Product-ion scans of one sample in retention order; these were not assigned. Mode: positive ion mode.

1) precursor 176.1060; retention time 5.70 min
mz | rel. int.
82.0532 | 8
93.0453 | 4
94.0531 | 12
95.0609 | 4
96.0451 | 1
108.0686 | 4
109.0401 | 2
120.0560 | 1
134.0715 | 40
135.0793 | 100
136.0745 | 2
136.0869 | 1
153.0898 | 5
161.0825 | 2
176.1059 | 48

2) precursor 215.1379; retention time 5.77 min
mz | rel. int.
92.0369 | 1
111.0552 | 1
115.0119 | 1
120.0556 | 1
122.0713 | 1
122.9610 | 2
132.0554 | 1
133.0230 | 5
133.0504 | 1
133.0629 | 4
134.0715 | 1
136.0740 | 1
145.9771 | 2
147.0386 | 25
147.0670 | 2
149.0174 | 1
149.9977 | 2
161.0818 | 1
173.0823 | 8
174.0770 | 5
174.0899 | 19
175.0851 | 1
188.0918 | 2
188.1059 | 2
192.0193 | 60
199.1063 | 12
200.0934 | 1
215.1377 | 100

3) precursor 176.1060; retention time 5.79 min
mz | rel. int.
82.0532 | 8
93.0452 | 4
94.0531 | 12
95.0609 | 4
96.0449 | 1
108.0686 | 4
109.0400 | 2
120.0559 | 1
134.0714 | 41
135.0792 | 100
136.0745 | 2
136.0867 | 1
149.0823 | 1
153.0897 | 4
161.0821 | 2
176.1058 | 48

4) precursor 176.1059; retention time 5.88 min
mz | rel. int.
82.0531 | 8
93.0452 | 4
94.0530 | 14
95.0609 | 4
96.0449 | 1
108.0686 | 5
109.0400 | 2
120.0558 | 1
134.0714 | 43
135.0791 | 100
136.0743 | 2
136.0866 | 1
153.0896 | 4
161.0822 | 2
176.1057 | 45

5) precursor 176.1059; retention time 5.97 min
mz | rel. int.
82.0531 | 8
93.0452 | 4
94.0530 | 14
95.0608 | 5
96.0448 | 1
108.0686 | 5
109.0399 | 3
120.0558 | 2
134.0714 | 46
135.0791 | 100
136.0744 | 2
136.0867 | 1
149.0823 | 1
153.0896 | 4
161.0822 | 2
176.1057 | 45

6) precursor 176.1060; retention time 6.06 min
mz | rel. int.
82.0532 | 8
93.0453 | 4
94.0531 | 13
95.0609 | 4
96.0449 | 1
108.0686 | 4
109.0400 | 2
120.0559 | 1
134.0714 | 41
135.0792 | 100
136.0744 | 2
153.0897 | 4
161.0822 | 2
176.1058 | 46

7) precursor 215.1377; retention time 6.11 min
mz | rel. int.
115.0124 | 1
122.9617 | 2
124.9588 | 1
129.9509 | 1
132.0548 | 1
133.0230 | 6
133.0505 | 1
133.0628 | 2
145.9776 | 2
147.0386 | 26
147.0655 | 1
149.0176 | 2
149.0822 | 1
149.9975 | 3
173.0822 | 4
174.0086 | 2
174.0770 | 3
174.0898 | 11
175.0852 | 1
187.0980 | 1
188.0910 | 1
188.1057 | 1
192.0192 | 65
199.1063 | 11
200.0932 | 1
215.1377 | 100

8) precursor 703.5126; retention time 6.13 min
mz | rel. int.
91.0580 | 4
225.0430 | 4
283.2633 | 16
284.2661 | 10
285.0108 | 3
286.0117 | 2
308.8963 | 2
311.2944 | 3
312.2987 | 7
313.3535 | 3
321.2417 | 4
326.7093 | 2
327.3607 | 2
339.3246 | 2
349.2359 | 3
359.0291 | 2
360.0324 | 3
377.2671 | 4
396.3923 | 2
405.2596 | 3
462.6632 | 2
489.2332 | 2
640.4635 | 2
657.5068 | 43
703.5119 | 100

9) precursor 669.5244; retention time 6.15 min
mz | rel. int.
81.0707 | 1
95.0863 | 3
95.9977 | 1
157.0160 | 3
171.0150 | 2
172.0146 | 2
173.0115 | 4
213.0071 | 3
214.9864 | 7
229.0019 | 13
232.9975 | 3
247.0128 | 3
329.1181 | 2
339.2285 | 66
354.2715 | 2
399.1970 | 5
400.1445 | 2
415.2293 | 5
507.4169 | 82
567.3820 | 4
583.4178 | 5
601.4850 | 3
609.3701 | 2
651.5135 | 8
653.4903 | 8
669.5247 | 100

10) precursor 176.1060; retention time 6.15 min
mz | rel. int.
82.0532 | 7
93.0453 | 3
94.0531 | 12
95.0609 | 4
96.0450 | 1
108.0686 | 4
109.0401 | 2
120.0559 | 1
134.0715 | 41
135.0041 | 1
135.0792 | 100
136.0744 | 2
136.0866 | 1
153.0897 | 4
161.0823 | 2
167.0068 | 1
176.1058 | 46

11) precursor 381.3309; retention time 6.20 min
mz | rel. int.
81.0701 | 1
89.0602 | 1
90.9771 | 1
95.0165 | 1
113.0173 | 2
129.0482 | 12
131.0275 | 2
145.0429 | 15
147.0222 | 1
195.1235 | 1
340.1633 | 1
340.3539 | 2
347.2871 | 2
363.0573 | 1
363.3195 | 7
365.3000 | 4
381.3297 | 100

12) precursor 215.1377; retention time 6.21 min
mz | rel. int.
115.0126 | 1
122.9617 | 2
129.0478 | 1
129.9516 | 1
133.0230 | 6
133.0639 | 1
145.9775 | 1
147.0386 | 28
149.0179 | 2
149.9975 | 2
173.0822 | 1
174.0081 | 1
174.0772 | 1
174.0900 | 3
192.0192 | 42
199.1063 | 11
215.1376 | 100

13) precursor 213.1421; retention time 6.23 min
mz | rel. int.
77.0060 | 1
95.0165 | 1
113.0168 | 2
122.9616 | 1
127.9534 | 2
129.0481 | 17
131.0273 | 4
145.0429 | 28
145.9776 | 1
147.0221 | 2
147.9818 | 1
148.9271 | 1
148.9774 | 1
171.9432 | 1
171.9928 | 1
179.1000 | 6
190.0036 | 13
195.0950 | 1
195.1314 | 18
197.1106 | 9
213.1419 | 100

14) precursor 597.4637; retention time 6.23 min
mz | rel. int.
89.0593 | 1
209.0480 | 4
343.1690 | 9
507.4166 | 100
511.3552 | 4
581.4356 | 10
597.4667 | 37

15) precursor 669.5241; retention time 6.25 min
mz | rel. int.
173.0112 | 1
197.0127 | 2
198.9922 | 1
213.0064 | 3
214.9859 | 7
229.0015 | 15
229.0224 | 1
230.9806 | 1
232.9973 | 3
247.0130 | 3
248.9911 | 1
255.1353 | 1
313.3843 | 1
315.1021 | 1
329.1183 | 3
339.2285 | 72
399.1982 | 3
415.2272 | 4
507.4168 | 79
546.2337 | 1
567.3834 | 5
583.4154 | 5
601.4893 | 3
637.4637 | 3
651.5141 | 7
653.4961 | 8
654.7690 | 1
669.5245 | 100

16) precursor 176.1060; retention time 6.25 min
mz | rel. int.
82.0532 | 7
93.0453 | 4
94.0531 | 13
95.0609 | 4
96.0449 | 1
108.0686 | 4
109.0401 | 2
120.0558 | 1
134.0715 | 44
135.0039 | 1
135.0792 | 100
136.0745 | 3
153.0897 | 4
161.0825 | 2
167.0069 | 1
176.1059 | 44

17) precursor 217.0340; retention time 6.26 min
mz | rel. int.
80.9486 | 26
90.9773 | 9
107.9672 | 4
110.0720 | 2
124.9601 | 3
134.0719 | 3
135.0030 | 2
135.0667 | 3
135.0785 | 1
136.0745 | 1
147.9756 | 3
148.9772 | 3
149.0353 | 4
149.0823 | 3
151.9958 | 4
159.0667 | 1
175.0982 | 4
176.0086 | 2
176.0247 | 2
176.0934 | 5
176.1060 | 2
177.1011 | 3
194.0179 | 100
201.1038 | 1
204.0138 | 1
217.0341 | 17

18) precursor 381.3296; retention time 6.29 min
mz | rel. int.
90.9775 | 1
113.0174 | 1
129.0482 | 11
131.0274 | 2
145.0430 | 14
147.0226 | 1
177.0495 | 1
340.3569 | 1
347.2885 | 2
363.3196 | 6
365.2984 | 3
381.3299 | 100

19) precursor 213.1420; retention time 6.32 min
mz | rel. int.
88.0764 | 1
95.0163 | 1
113.0168 | 1
122.9615 | 1
127.9534 | 3
129.0481 | 16
131.0273 | 5
145.0428 | 26
145.9774 | 1
147.0222 | 2
147.9816 | 1
148.9272 | 2
148.9771 | 1
171.9431 | 2
171.9929 | 1
179.0999 | 5
190.0036 | 14
195.0945 | 1
195.1313 | 17
197.1105 | 8
213.1418 | 100

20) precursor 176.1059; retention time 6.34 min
mz | rel. int.
82.0532 | 6
93.0453 | 4
94.0531 | 13
95.0609 | 3
96.0449 | 2
108.0686 | 4
109.0401 | 2
120.0559 | 1
134.0714 | 44
135.0038 | 1
135.0792 | 100
136.0743 | 2
136.0868 | 1
153.0897 | 4
161.0824 | 1
167.0068 | 1
176.1058 | 42

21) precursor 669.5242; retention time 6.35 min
mz | rel. int.
95.0857 | 1
135.0031 | 1
173.0111 | 1
197.0122 | 2
198.9917 | 1
213.0067 | 4
214.9859 | 7
229.0017 | 15
230.9801 | 2
232.9971 | 2
247.0127 | 3
248.9914 | 1
255.1361 | 1
267.0900 | 1
329.1159 | 4
339.2283 | 67
399.1934 | 4
415.2251 | 4
507.4164 | 72
567.3821 | 4
583.4160 | 5
601.4907 | 3
637.4615 | 2
651.5114 | 7
653.4925 | 9
669.5234 | 100

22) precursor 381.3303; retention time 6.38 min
mz | rel. int.
89.0606 | 1
90.9770 | 1
95.0166 | 1
113.0170 | 1
129.0481 | 11
131.0273 | 2
145.0430 | 16
147.0221 | 1
177.0501 | 1
340.3588 | 1
347.2887 | 2
363.3189 | 6
365.2983 | 4
381.3298 | 100

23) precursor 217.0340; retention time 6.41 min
mz | rel. int.
80.9485 | 30
90.9772 | 9
107.9672 | 3
110.0715 | 2
111.0799 | 1
124.9599 | 4
134.0714 | 2
135.0036 | 2
135.0671 | 3
135.0793 | 1
136.0748 | 1
147.9757 | 2
148.9773 | 3
149.0353 | 2
149.0824 | 2
151.9956 | 4
175.0978 | 4
176.0077 | 2
176.0251 | 3
176.0938 | 5
176.1059 | 1
177.0089 | 2
177.1010 | 2
190.1096 | 2
193.0037 | 2
194.0179 | 100
204.0142 | 1
217.0343 | 17

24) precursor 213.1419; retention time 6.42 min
mz | rel. int.
88.0762 | 1
95.0165 | 1
113.0169 | 1
121.9662 | 1
122.9619 | 2
127.9534 | 4
129.0481 | 16
130.9669 | 1
131.0274 | 5
145.0429 | 28
145.9776 | 1
147.0221 | 2
147.9820 | 1
148.9271 | 3
148.9771 | 2
162.9924 | 1
171.9433 | 2
171.9930 | 1
179.1001 | 6
190.0037 | 20
195.0954 | 1
195.1314 | 17
197.1107 | 9
213.1419 | 100

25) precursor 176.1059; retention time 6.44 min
mz | rel. int.
82.0532 | 7
93.0453 | 4
94.0531 | 15
95.0609 | 4
96.0450 | 2
108.0686 | 5
109.0401 | 2
120.0559 | 1
134.0715 | 46
135.0041 | 1
135.0792 | 100
136.0746 | 2
136.0869 | 1
153.0897 | 4
161.0823 | 2
167.0068 | 1
176.1058 | 41

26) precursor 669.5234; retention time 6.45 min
mz | rel. int.
171.0155 | 1
173.0109 | 2
197.0128 | 3
198.9928 | 1
213.0070 | 4
214.9856 | 8
229.0016 | 17
230.9811 | 1
232.9969 | 3
247.0127 | 2
248.9911 | 1
315.1006 | 1
329.1170 | 3
339.2284 | 73
399.1925 | 3
415.2274 | 5
497.3018 | 1
507.4164 | 83
567.3850 | 5
583.4133 | 7
601.4844 | 2
637.4609 | 2
651.5132 | 7
653.4901 | 8
669.5233 | 100

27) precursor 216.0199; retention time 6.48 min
mz | rel. int.
107.0609 | 1
109.0765 | 1
111.0556 | 1
121.9662 | 2
123.9823 | 5
130.9669 | 2
134.0715 | 5
146.9980 | 2
147.0384 | 3
148.0387 | 2
148.0871 | 2
148.9774 | 7
149.9973 | 1
160.9773 | 4
162.9928 | 8
174.9933 | 3
175.0289 | 5
175.0977 | 7
176.1063 | 2
189.1135 | 2
192.0189 | 5
192.9565 | 2
193.0037 | 100
193.0223 | 17
193.0403 | 13
200.1088 | 2
203.0347 | 2
216.0196 | 20

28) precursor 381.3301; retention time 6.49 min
mz | rel. int.
90.9771 | 1
95.0165 | 1
113.0170 | 1
129.0481 | 12
131.0275 | 2
145.0430 | 14
147.0222 | 1
177.0503 | 1
313.3698 | 1
340.3583 | 1
347.2885 | 2
363.3193 | 6
365.2968 | 4
381.3299 | 100

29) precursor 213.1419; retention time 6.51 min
mz | rel. int.
88.0762 | 1
95.0165 | 1
113.0169 | 1
121.9666 | 1
122.9616 | 2
127.9535 | 4
129.0481 | 17
131.0273 | 5
145.0429 | 29
145.9776 | 1
147.0222 | 2
147.9821 | 2
148.9272 | 3
148.9770 | 2
162.9936 | 1
171.9432 | 3
171.9928 | 1
179.1000 | 6
190.0037 | 24
195.0949 | 1
195.1314 | 18
197.1106 | 9
213.1419 | 100

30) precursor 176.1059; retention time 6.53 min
mz | rel. int.
82.0532 | 6
93.0452 | 3
94.0531 | 10
95.0609 | 3
96.0449 | 1
108.0686 | 4
109.0400 | 3
134.0714 | 35
135.0043 | 1
135.0792 | 100
136.0744 | 2
153.0897 | 5
161.0823 | 1
167.0068 | 1
176.1058 | 49

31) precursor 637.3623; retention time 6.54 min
mz | rel. int.
83.0861 | 6
91.0580 | 13
147.1198 | 9
158.9643 | 8
226.9517 | 8
298.9349 | 8
300.9501 | 62
302.9629 | 22
312.9488 | 9
314.9660 | 63
316.9449 | 100
316.9814 | 22
330.9605 | 47
334.9555 | 14
383.0275 | 7
385.0446 | 42
387.0595 | 18
399.0591 | 27
401.0340 | 22
401.0838 | 7
415.0540 | 10
469.1363 | 30
471.1549 | 25
483.1495 | 8
485.1643 | 14
553.2312 | 17
555.2447 | 23
569.2675 | 20

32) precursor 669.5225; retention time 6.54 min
mz | rel. int.
171.0148 | 1
173.0106 | 2
197.0123 | 3
198.9914 | 2
213.0065 | 5
214.9859 | 7
229.0019 | 18
230.9814 | 1
232.9971 | 3
247.0128 | 4
248.9922 | 1
255.1346 | 1
267.0917 | 1
299.0811 | 1
315.1010 | 2
329.1185 | 3
339.2285 | 75
399.1952 | 3
415.2269 | 5
497.3026 | 1
507.4166 | 85
567.3842 | 5
583.4147 | 7
601.4867 | 3
637.4597 | 3
651.5135 | 9
653.4929 | 9
669.5239 | 100

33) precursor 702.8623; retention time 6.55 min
mz | rel. int.
90.9772 | 37
158.9642 | 54
226.9517 | 100
283.2640 | 2
294.9382 | 6
362.9264 | 19
430.9130 | 6
661.3870 | 7
662.3878 | 1

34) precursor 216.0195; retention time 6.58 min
mz | rel. int.
97.0767 | 1
110.0721 | 1
111.0560 | 1
121.9665 | 2
123.9820 | 4
130.9666 | 3
134.0714 | 4
146.9982 | 2
147.0389 | 2
148.0392 | 2
148.0875 | 1
148.9772 | 8
149.9971 | 1
160.9773 | 4
162.9929 | 7
174.9919 | 2
175.0288 | 4
175.0976 | 7
176.1059 | 2
189.1132 | 2
192.0194 | 4
193.0036 | 100
193.0221 | 13
193.0402 | 8
200.1075 | 1
203.0359 | 2
216.0195 | 18

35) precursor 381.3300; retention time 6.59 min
mz | rel. int.
90.9773 | 1
95.0165 | 1
107.9668 | 1
113.0171 | 1
129.0481 | 13
131.0273 | 2
145.0429 | 17
147.0219 | 1
177.0506 | 1
237.0732 | 1
340.3585 | 1
345.2719 | 1
347.2885 | 2
363.3191 | 6
365.2960 | 3
381.3297 | 100

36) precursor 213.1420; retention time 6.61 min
mz | rel. int.
88.0763 | 1
95.0162 | 1
104.9513 | 1
113.0170 | 1
121.9666 | 1
122.9617 | 2
127.9534 | 4
129.0481 | 17
130.9664 | 1
131.0274 | 5
145.0429 | 28
145.9777 | 1
147.0221 | 2
147.9818 | 2
148.9273 | 3
148.9772 | 2
162.9927 | 1
171.9432 | 3
171.9925 | 1
179.0999 | 6
190.0036 | 25
195.0945 | 1
195.1313 | 18
197.1106 | 10
213.1418 | 100

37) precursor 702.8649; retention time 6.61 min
mz | rel. int.
90.9772 | 38
158.9642 | 53
226.9515 | 100
283.2643 | 1
294.9373 | 5
362.9262 | 19
430.9149 | 5
467.3693 | 1
661.3802 | 3

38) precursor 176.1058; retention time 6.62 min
mz | rel. int.
82.0532 | 6
93.0453 | 4
94.0531 | 13
95.0609 | 3
96.0449 | 1
108.0686 | 4
109.0400 | 2
120.0559 | 1
134.0714 | 41
135.0792 | 100
136.0745 | 1
136.0869 | 1
153.0897 | 4
161.0822 | 1
167.0068 | 1
176.1057 | 44

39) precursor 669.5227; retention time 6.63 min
mz | rel. int.
173.0105 | 2
197.0118 | 2
198.9912 | 1
213.0067 | 5
214.9861 | 6
229.0014 | 14
230.9814 | 2
232.9951 | 3
245.0229 | 1
247.0125 | 4
248.9903 | 1
255.1348 | 1
267.0902 | 1
281.1089 | 1
312.2975 | 1
315.0999 | 1
329.1178 | 3
339.2283 | 68
399.1963 | 3
415.2258 | 5
507.4164 | 77
567.3817 | 4
583.4144 | 6
601.4852 | 3
637.4592 | 3
651.5130 | 9
653.4924 | 7
669.5230 | 100

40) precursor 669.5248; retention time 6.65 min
mz | rel. int.
135.0034 | 1
173.0107 | 1
197.0124 | 3
198.9922 | 1
213.0069 | 4
214.9862 | 8
229.0017 | 17
230.9822 | 2
232.9968 | 3
245.0237 | 1
247.0119 | 4
252.0185 | 1
283.0865 | 1
313.3781 | 1
315.1030 | 1
329.1176 | 2
339.2284 | 70
399.1937 | 4
415.2262 | 5
497.3071 | 1
507.4164 | 81
567.3822 | 4
583.4128 | 6
601.4864 | 3
637.4602 | 2
651.5103 | 8
653.4915 | 9
669.5234 | 100

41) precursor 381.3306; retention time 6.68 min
mz | rel. int.
89.0601 | 1
90.9773 | 1
113.0164 | 1
129.0481 | 12
131.0272 | 2
145.0430 | 14
147.0220 | 1
177.0498 | 1
340.3573 | 12
345.2732 | 1
347.2879 | 2
363.3197 | 7
365.2986 | 4
381.3298 | 100

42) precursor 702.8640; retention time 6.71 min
mz | rel. int.
90.9772 | 41
158.9642 | 54
226.9516 | 100
283.2632 | 1
294.9382 | 5
362.9261 | 19
430.9131 | 5
661.3862 | 3
662.3896 | 1

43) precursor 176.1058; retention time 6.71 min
mz | rel. int.
82.0532 | 6
93.0453 | 4
94.0531 | 14
95.0609 | 3
96.0449 | 1
108.0686 | 4
109.0400 | 3
120.0558 | 1
134.0714 | 43
135.0792 | 100
136.0744 | 1
136.0868 | 1
153.0897 | 4
161.0823 | 1
167.0067 | 1
176.1057 | 43

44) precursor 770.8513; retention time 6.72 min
mz | rel. int.
90.9772 | 43
158.9642 | 54
226.9516 | 100
294.9379 | 7
323.9807 | 1
362.9263 | 26
390.4772 | 1
430.9137 | 11

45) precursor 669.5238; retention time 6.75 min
mz | rel. int.
173.0109 | 1
197.0128 | 3
198.9909 | 1
213.0065 | 3
214.9860 | 7
226.9526 | 1
229.0016 | 14
229.0226 | 1
230.9820 | 2
232.9980 | 3
245.0245 | 1
247.0133 | 3
248.9943 | 1
267.0914 | 1
311.2962 | 1
315.1033 | 1
329.1168 | 3
339.2286 | 70
399.1965 | 3
415.2254 | 3
507.4167 | 80
567.3806 | 5
583.4153 | 7
601.4843 | 3
637.4622 | 2
651.5138 | 7
653.4952 | 8
669.5239 | 100

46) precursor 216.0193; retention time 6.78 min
mz | rel. int.
109.0765 | 1
111.0556 | 1
121.9664 | 1
123.9821 | 3
130.9663 | 2
134.0716 | 4
146.9983 | 1
147.0389 | 1
148.0392 | 2
148.0872 | 1
148.9773 | 6
149.9969 | 1
160.9772 | 4
162.9928 | 7
174.9931 | 2
175.0288 | 4
175.0976 | 6
176.1058 | 2
189.1132 | 1
192.0191 | 4
193.0036 | 100
193.0221 | 13
193.0404 | 9
203.0353 | 2
216.0196 | 20

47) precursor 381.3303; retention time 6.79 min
mz | rel. int.
89.0602 | 1
90.9771 | 1
113.0171 | 1
129.0481 | 10
131.0272 | 2
145.0430 | 14
147.0220 | 1
177.0499 | 1
184.9793 | 1
340.3592 | 2
347.2869 | 2
357.9776 | 1
363.3189 | 7
365.2974 | 3
381.3299 | 100

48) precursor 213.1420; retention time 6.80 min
mz | rel. int.
88.0762 | 1
95.0164 | 1
113.0169 | 1
121.9665 | 1
122.9618 | 2
127.9535 | 4
129.0481 | 16
131.0274 | 4
145.0429 | 27
145.9784 | 1
147.0223 | 2
147.9820 | 1
148.9272 | 3
148.9772 | 2
162.9926 | 1
171.9434 | 3
171.9928 | 1
179.1000 | 6
190.0037 | 21
195.0948 | 1
195.1315 | 17
197.1107 | 9
213.1420 | 100

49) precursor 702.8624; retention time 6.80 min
mz | rel. int.
90.9772 | 37
158.9643 | 49
226.9517 | 100
294.9382 | 6
362.9271 | 19
430.9138 | 6
661.3877 | 3

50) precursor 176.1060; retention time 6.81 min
mz | rel. int.
82.0532 | 6
93.0453 | 4
94.0531 | 14
95.0609 | 4
96.0450 | 1
108.0686 | 4
109.0401 | 3
120.0559 | 1
134.0715 | 48
135.0039 | 1
135.0793 | 100
136.0745 | 2
136.0869 | 1
153.0898 | 4
161.0825 | 2
167.0068 | 1
176.1058 | 39

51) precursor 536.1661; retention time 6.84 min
mz | rel. int.
91.0579 | 10
114.0736 | 1
149.0449 | 15
167.0555 | 28
190.0714 | 1
221.0842 | 3
223.0637 | 4
225.0429 | 5
239.0949 | 8
266.9989 | 1
281.0508 | 12
283.0303 | 6
299.0616 | 100
322.0773 | 2
344.9763 | 16
359.0284 | 9
415.0366 | 12
503.1074 | 4

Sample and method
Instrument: Q Exactive
Study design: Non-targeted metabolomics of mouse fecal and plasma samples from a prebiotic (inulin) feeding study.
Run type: blank
Dataset: Plasma and Fecal Samples
Tags: metabolomics, plasma
